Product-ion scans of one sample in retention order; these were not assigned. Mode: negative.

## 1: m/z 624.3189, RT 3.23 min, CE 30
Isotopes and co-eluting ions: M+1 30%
strong (>30%): 564.2976
medium (5-30%): 466.3271

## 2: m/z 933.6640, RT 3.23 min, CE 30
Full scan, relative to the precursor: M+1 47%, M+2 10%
strong (>30%): 466.3309
medium (5-30%): 452.2767 452.3080 438.2906 933.6523 467.3324
weak (<5%): 465.3209

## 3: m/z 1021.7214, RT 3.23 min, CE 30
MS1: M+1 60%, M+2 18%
strong (>30%): 540.3686
medium (5-30%): 466.3301 959.9742

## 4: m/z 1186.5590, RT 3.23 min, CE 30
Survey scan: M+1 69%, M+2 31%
strong (>30%): 1186.5586
weak (<5%): 1126.6370 246.0494 881.5021

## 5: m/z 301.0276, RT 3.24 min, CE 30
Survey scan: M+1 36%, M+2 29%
strong (>30%): 159.0145 201.0241 223.0300
medium (5-30%): 199.9956 75.0086 156.9812 59.0157 256.0246 198.9891 138.9679 115.0255 241.0489 157.0340 139.9715 113.9999 241.0043
weak (<5%): 157.0455 138.9634 241.0395

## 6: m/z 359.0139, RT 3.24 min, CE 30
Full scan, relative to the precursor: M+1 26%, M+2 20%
strong (>30%): 217.0032
medium (5-30%): 201.0253 59.0133 173.0139

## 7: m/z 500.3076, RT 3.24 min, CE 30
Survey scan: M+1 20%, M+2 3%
strong (>30%): 470.3124 470.2903 456.2646
medium (5-30%): 438.3116 242.0369 482.3024 456.2916 186.1232 61.9897
weak (<5%): 242.0461

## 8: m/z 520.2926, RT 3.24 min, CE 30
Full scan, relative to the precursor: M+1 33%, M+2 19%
strong (>30%): 438.2969 520.2883
medium (5-30%): 484.3115 222.0009

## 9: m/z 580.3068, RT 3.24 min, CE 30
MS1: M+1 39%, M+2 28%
strong (>30%): 520.2909

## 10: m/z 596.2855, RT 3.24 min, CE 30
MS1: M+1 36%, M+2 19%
strong (>30%): 536.2678
medium (5-30%): 237.9796

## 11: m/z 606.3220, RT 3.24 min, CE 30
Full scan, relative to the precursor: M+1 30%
strong (>30%): 546.3112 546.2927
medium (5-30%): 514.2621 570.3280 570.2943
weak (<5%): 524.2596

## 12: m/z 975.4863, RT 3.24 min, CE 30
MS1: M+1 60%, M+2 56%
strong (>30%): 975.4922
weak (<5%): 921.5070 939.5020 915.3726 881.4742 881.4959

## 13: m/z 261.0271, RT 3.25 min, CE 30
strong (>30%): 96.9597 59.0165 80.9159 157.0138 127.0904 46.9975

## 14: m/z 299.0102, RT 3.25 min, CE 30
strong (>30%): 59.0140 173.0149 216.9998 156.9792 61.9871
medium (5-30%): 75.0075
weak (<5%): 201.0223

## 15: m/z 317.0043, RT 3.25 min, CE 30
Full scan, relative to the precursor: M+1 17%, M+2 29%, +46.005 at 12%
strong (>30%): 159.0142 217.0059 59.0148
medium (5-30%): 116.9301 173.0111 141.0081 75.0075 114.9849 115.0256 172.9760

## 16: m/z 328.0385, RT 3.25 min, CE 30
strong (>30%): 61.9909 222.0305 150.0555

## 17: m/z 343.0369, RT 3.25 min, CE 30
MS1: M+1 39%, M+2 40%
strong (>30%): 201.0245 59.0145
medium (5-30%): 157.0331

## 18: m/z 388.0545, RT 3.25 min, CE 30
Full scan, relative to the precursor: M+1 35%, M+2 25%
strong (>30%): 220.0476 222.0234 298.0196 224.0167 138.0555 250.0584 328.0408 268.0117 224.0325
medium (5-30%): 178.0316 57.9787 142.0298

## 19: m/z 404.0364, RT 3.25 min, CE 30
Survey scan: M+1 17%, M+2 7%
strong (>30%): 238.0034 240.0028 236.0225
medium (5-30%): 138.0576 182.0223 173.0130
weak (<5%): 248.0359

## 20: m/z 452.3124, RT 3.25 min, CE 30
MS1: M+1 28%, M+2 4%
strong (>30%): 452.3149
medium (5-30%): 255.2347 391.2621
weak (<5%): 140.0105 392.1028 214.0537 78.9578

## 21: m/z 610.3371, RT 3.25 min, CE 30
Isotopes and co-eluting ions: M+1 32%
strong (>30%): 550.2932 536.3176 452.3344 317.2216 550.3256
medium (5-30%): 550.2797 536.3787 530.2062 317.1900 140.0134 610.3340 550.2532 522.2438 255.2090 452.3030 325.2026 530.2288 363.2432 522.2573 363.2606 345.2488

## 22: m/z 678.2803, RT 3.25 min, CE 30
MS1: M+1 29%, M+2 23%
strong (>30%): 678.2808
medium (5-30%): 535.2384 536.2633 377.2494 618.2785 516.2894
weak (<5%): 520.2951 379.9862 642.3646 319.2252 535.2153

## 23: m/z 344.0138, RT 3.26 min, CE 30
strong (>30%): 202.0301 59.0158 201.0337 201.0182
medium (5-30%): 61.9907 59.0219

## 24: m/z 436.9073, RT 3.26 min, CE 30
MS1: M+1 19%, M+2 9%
strong (>30%): 399.2595 399.2751
medium (5-30%): 196.0406 78.9602

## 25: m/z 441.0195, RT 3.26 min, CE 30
strong (>30%): 217.0035 397.2448 201.0209 380.2604
medium (5-30%): 359.0182 223.0268 140.0150 227.1353 173.0148
weak (<5%): 378.1170

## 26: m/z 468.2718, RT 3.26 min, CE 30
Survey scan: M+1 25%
strong (>30%): 253.2167 214.0485 140.0133 386.2496
medium (5-30%): 78.9611 152.9995 214.0632

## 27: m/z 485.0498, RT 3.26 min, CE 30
strong (>30%): 201.0244 467.0101 343.0372
medium (5-30%): 343.0099 385.0426

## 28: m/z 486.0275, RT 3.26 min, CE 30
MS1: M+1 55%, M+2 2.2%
strong (>30%): 344.0139 202.0295
medium (5-30%): 380.0241

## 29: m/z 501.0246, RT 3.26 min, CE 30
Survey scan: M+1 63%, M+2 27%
strong (>30%): 217.0051
medium (5-30%): 438.3018 359.0178 201.0292 463.2663 439.2887 359.0017 173.0184

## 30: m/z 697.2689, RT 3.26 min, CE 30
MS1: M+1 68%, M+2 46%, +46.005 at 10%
strong (>30%): 661.2753 631.2895 601.2761 201.0326
medium (5-30%): 601.2565 553.2839 661.3204

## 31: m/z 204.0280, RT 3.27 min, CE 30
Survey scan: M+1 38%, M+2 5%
strong (>30%): 59.0143 61.9895 60.0158

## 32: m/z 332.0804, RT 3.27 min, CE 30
strong (>30%): 70.0300 148.0064
medium (5-30%): 61.9908 59.0133

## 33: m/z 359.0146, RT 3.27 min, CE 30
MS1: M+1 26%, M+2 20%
strong (>30%): 217.0042 173.0126 59.0141 201.0239
medium (5-30%): 157.0345 156.9810

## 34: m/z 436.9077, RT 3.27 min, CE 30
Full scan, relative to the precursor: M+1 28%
strong (>30%): 399.2650 399.2497 196.0416 168.0642
medium (5-30%): 78.9617 61.9860 376.9309 376.2229

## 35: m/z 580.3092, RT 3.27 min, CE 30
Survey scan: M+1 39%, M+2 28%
strong (>30%): 520.2900

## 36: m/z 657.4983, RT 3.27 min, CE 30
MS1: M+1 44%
strong (>30%): 657.4968
weak (<5%): 124.0170

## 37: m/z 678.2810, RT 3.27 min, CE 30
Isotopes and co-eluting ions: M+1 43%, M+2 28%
strong (>30%): 678.2880
medium (5-30%): 536.2684 618.2766 535.2364 657.5147 657.4869 657.5421
weak (<5%): 516.2735 377.2416 535.2669 618.2446 237.9845

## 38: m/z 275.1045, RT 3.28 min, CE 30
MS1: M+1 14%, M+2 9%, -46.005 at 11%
strong (>30%): 256.9830 238.9672 214.9861 159.0167 59.0164 98.9956 117.0063 109.0409

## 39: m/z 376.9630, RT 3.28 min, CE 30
strong (>30%): 219.0077 175.0113 59.0160 265.1464 59.0110 216.9979

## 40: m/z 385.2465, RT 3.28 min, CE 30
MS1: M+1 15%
strong (>30%): 385.2505 201.0341 59.0147 228.1717
medium (5-30%): 61.9902 159.0097

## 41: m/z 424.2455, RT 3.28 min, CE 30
strong (>30%): 227.2040

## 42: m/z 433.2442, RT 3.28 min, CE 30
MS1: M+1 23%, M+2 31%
strong (>30%): 372.9542 164.0677
medium (5-30%): 433.2484 73.0405 267.1771

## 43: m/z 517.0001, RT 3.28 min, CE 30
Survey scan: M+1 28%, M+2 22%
strong (>30%): 438.2965 217.0039
medium (5-30%): 375.0009 377.2498 374.9851
weak (<5%): 467.3360

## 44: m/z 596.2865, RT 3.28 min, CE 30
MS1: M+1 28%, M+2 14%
strong (>30%): 536.2673
medium (5-30%): 178.9393 237.9789

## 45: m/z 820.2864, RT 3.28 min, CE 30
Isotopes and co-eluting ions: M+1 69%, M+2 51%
strong (>30%): 662.2878

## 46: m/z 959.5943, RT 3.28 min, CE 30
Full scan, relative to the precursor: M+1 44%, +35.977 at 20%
strong (>30%): 899.5704

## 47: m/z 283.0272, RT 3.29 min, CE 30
strong (>30%): 59.0134 201.0241 157.0343
medium (5-30%): 157.0432

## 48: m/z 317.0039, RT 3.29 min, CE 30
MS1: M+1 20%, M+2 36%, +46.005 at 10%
strong (>30%): 159.0111 59.0133 159.0197 217.0011 174.9949
medium (5-30%): 173.0155 156.9847 115.0220 141.0005 256.9942 194.9091 157.0375 256.9785

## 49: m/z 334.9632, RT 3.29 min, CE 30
strong (>30%): 274.9347 61.9919 232.9296
medium (5-30%): 272.9516 176.9621

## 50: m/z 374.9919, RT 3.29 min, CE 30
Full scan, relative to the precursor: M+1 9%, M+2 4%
strong (>30%): 217.0032
medium (5-30%): 173.0128 59.0148

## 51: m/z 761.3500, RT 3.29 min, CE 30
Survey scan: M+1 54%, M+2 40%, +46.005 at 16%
strong (>30%): 761.4132 761.3557 761.3292

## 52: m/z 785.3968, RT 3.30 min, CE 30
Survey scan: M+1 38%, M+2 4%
strong (>30%): 397.1384 415.1491 327.2312
medium (5-30%): 725.3743

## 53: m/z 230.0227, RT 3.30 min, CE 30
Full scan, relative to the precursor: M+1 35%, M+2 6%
strong (>30%): 186.0381
medium (5-30%): 59.0142

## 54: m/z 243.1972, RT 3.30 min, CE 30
strong (>30%): 61.9877

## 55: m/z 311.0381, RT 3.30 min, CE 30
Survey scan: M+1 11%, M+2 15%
strong (>30%): 311.0397
medium (5-30%): 154.0196 61.9901 136.9953 59.0145

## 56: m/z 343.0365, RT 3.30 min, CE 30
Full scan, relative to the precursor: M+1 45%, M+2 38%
strong (>30%): 201.0260 59.0137
medium (5-30%): 157.0325

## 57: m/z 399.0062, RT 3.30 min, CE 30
strong (>30%): 256.9764 217.0061 355.2719 316.9365 316.9502 299.0040 130.0860 129.1036
medium (5-30%): 116.0656 317.0102

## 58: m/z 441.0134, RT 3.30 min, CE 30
strong (>30%): 217.0014 397.2469
medium (5-30%): 201.0259 265.1683

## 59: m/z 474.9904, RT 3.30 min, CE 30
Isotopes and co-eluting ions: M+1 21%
strong (>30%): 216.9987 217.0125 332.9901 317.0089 316.9962
medium (5-30%): 317.0159 299.0016

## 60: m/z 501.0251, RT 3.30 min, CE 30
strong (>30%): 217.0016
medium (5-30%): 359.0182 201.0276 359.0009

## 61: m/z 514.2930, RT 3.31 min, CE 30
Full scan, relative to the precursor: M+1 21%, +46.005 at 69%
strong (>30%): 393.2450
medium (5-30%): 367.2299 153.0007 514.2972 470.2729 317.2130 470.3022 375.2289

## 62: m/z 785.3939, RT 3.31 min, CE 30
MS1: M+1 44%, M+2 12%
strong (>30%): 397.1383 415.1447 327.2300
medium (5-30%): 725.3472 725.3779 235.0874
weak (<5%): 397.1721

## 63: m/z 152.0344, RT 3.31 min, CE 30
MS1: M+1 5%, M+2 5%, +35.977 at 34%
strong (>30%): 152.0349

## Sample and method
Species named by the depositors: Galaxea fascicularis, Clavularia inflata
Instrument: ABI Sciex 6600 TripleTOF
Sample: material: whole coral holobiont; treatment: control (27 °C); time: 72 h; method: HILIC, negative mode; chromatography: HILIC; ACQUITY UPLC BEH Amide (100 x 2.1mm,1.7um)
Dataset: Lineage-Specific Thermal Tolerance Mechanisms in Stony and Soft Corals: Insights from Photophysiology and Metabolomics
